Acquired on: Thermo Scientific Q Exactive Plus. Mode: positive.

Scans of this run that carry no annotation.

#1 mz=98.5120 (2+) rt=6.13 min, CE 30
81.0701 100
67.9889 45
79.0546 26
87.0040 22
113.9633 18
55.0547 18
70.0652 17
57.9353 11
72.9374 11
71.0496 9

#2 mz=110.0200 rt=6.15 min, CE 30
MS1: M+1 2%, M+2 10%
79.0854 100
95.5838 92

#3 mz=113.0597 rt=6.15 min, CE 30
54.5390 100
63.0421 93

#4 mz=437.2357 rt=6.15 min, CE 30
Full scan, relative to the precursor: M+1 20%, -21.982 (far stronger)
437.2356 100
70.0655 3
86.0965 2
116.0706 2
120.0808 2
84.0811 2
121.8716 1
265.7903 1

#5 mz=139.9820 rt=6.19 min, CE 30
139.9817 100
116.9658 84
83.7648 37
73.1363 37

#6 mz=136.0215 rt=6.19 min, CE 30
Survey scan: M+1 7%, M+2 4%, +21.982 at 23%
136.0210 100
108.4916 17
70.9557 17
69.6839 16
53.1013 15
62.6814 15
62.5142 15
60.4292 14

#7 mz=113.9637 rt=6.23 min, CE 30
70.2795 100
63.9305 62
66.4553 56
97.4228 54
88.0949 52
58.8594 49

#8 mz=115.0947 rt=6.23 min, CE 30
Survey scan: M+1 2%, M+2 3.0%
104.8595 100
92.8825 88
98.0048 81
60.9847 81

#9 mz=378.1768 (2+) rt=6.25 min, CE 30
110.0712 100
195.0878 60
87.0552 54
326.1826 53
86.0965 46
361.1505 45
512.2597 32
167.0927 31
159.0916 30
269.1606 29

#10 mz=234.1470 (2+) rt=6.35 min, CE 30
138.6071 100
152.6046 97
72.0812 88
84.0809 28
350.2072 23
139.1087 19
153.1063 18
118.0862 16
193.1340 15
221.1285 12

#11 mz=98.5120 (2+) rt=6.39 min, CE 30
81.0701 100
87.0039 25
79.0546 23
57.9354 17
55.0548 16
72.9376 16
70.0656 15
131.9745 11
71.0494 8
113.9637 8

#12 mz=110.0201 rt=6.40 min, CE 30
68.1096 100
97.4257 56
84.5848 15
64.9478 14
80.5595 14
58.2228 14
56.9750 14
60.2062 13
57.3161 12
